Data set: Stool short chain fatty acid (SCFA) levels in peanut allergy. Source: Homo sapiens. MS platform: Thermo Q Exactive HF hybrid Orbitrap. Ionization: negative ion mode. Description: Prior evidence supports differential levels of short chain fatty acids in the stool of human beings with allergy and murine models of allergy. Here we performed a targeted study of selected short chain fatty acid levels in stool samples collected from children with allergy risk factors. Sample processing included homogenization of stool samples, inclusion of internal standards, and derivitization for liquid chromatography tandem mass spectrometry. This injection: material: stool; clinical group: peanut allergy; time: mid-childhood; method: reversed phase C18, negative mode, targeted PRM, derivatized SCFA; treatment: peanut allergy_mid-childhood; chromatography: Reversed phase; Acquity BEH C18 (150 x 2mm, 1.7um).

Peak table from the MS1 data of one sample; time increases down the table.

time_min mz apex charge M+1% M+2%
9.13 189.921 1.4e4 - - -
9.13 235.862 1.4e4 - - -
9.13 339.911 7.1e3 - - -
9.13 300.920 5.6e3 - - -
9.14 243.148 1.2e4 - - -
9.14 222.052 9.6e3 - - -
9.14 235.995 6.9e3 - - -
9.14 354.896 5.2e3 - - -
9.14 160.935 1.1e4 - - -
9.14 348.860 5.2e3 - - -
9.15 453.287 2.4e4 1 31 -
9.15 475.269 7.0e3 - - -
9.15 407.281 1.1e4 - - -
9.15 191.071 7.2e3 - - -
9.15 262.047 6.9e3 - - -
9.16 443.097 2.8e4 1 20 -
9.16 415.138 1.4e4 1 30 -
9.16 190.947 1.0e4 - - -
9.16 387.172 7.9e3 - - -
9.16 249.919 7.0e3 - - -
9.16 481.878 6.6e3 - - -
9.16 360.153 6.3e3 - - -
9.16 342.825 5.4e3 - - -
9.16 329.839 7.1e3 - - -
9.17 219.950 1.1e4 - - -
9.17 199.899 8.1e3 - - -
9.17 435.895 5.5e3 - - -
9.17 156.895 5.0e3 - - -
9.18 408.225 1.8e4 - - -
9.18 314.875 1.1e4 - - -
9.18 332.995 8.1e3 - - -
9.18 334.993 5.5e3 - - -
9.18 326.188 2.0e4 - - -
9.18 339.200 1.2e4 - - -
9.18 157.086 6.0e3 - - -
9.18 410.879 5.5e3 - - -
9.19 209.085 1.5e4 - - -
9.19 274.078 1.4e4 - - -
9.19 237.101 8.4e3 - - -
9.19 376.904 8.3e3 - - -
9.19 339.912 7.0e3 - - -
9.19 243.012 5.6e3 - - -
9.19 282.110 5.5e3 - - -
9.19 308.908 5.3e3 - - -
9.19 350.098 6.3e3 - - -
9.20 152.035 8.9e3 - - -
9.20 271.902 5.8e3 - - -
9.20 207.976 5.5e3 - - -
9.20 326.855 5.3e3 - - -
9.20 339.110 2.6e4 - - -
9.20 181.016 1.0e4 - - -
9.20 269.907 6.8e3 - - -
9.20 207.984 5.1e3 - - -
9.21 234.912 3.1e4 - - -
9.22 370.026 3.1e4 - - -
9.22 396.892 2.2e4 - - -
9.23 252.904 3.1e4 - - -
9.23 224.999 2.4e4 - - -
9.24 174.914 2.2e4 - - -
9.25 386.089 3.2e4 - - -
9.25 337.058 2.8e4 - - -
9.26 229.165 2.7e4 - - -
9.26 284.132 2.3e4 - - -
9.26 388.088 2.1e4 - - -
9.26 346.047 2.1e4 - - -
9.26 181.931 2.0e4 - - -
9.26 372.023 1.7e4 - - -
9.27 488.311 2.4e4 - - -
9.28 394.892 1.9e4 - - -
9.28 224.999 2.8e4 - - -
9.28 172.937 2.5e4 - - -
9.28 278.119 2.2e4 - - -
9.28 154.995 2.2e4 - - -
9.28 448.043 2.0e4 - - -
9.28 235.990 1.8e4 - - -
9.29 241.136 2.9e4 - - -
9.29 252.904 2.9e4 - - -
9.29 174.996 2.3e4 - - -
9.29 395.909 2.2e4 - - -
9.29 370.887 1.4e4 - - -
9.29 154.990 1.2e4 - - -
9.29 201.932 1.4e4 - - -
9.29 194.057 9.6e3 - - -
9.30 208.934 2.8e4 - - -
9.30 301.919 2.2e4 - - -
9.30 436.878 1.4e4 - - -
9.30 327.975 1.2e4 - - -
9.30 181.015 1.2e4 - - -
9.30 240.929 2.7e4 - - -
9.30 447.188 9.8e3 - - -
9.31 448.131 1.6e4 - - -
9.31 382.146 1.4e4 - - -
9.31 343.043 1.2e4 - - -
9.31 228.994 9.2e3 - - -
9.31 187.934 7.2e3 - - -
9.31 239.129 6.7e3 - - -
9.31 345.902 2.1e4 - - -
9.31 297.901 2.1e4 - - -
9.31 271.921 2.0e4 - - -
9.31 308.917 1.9e4 - - -
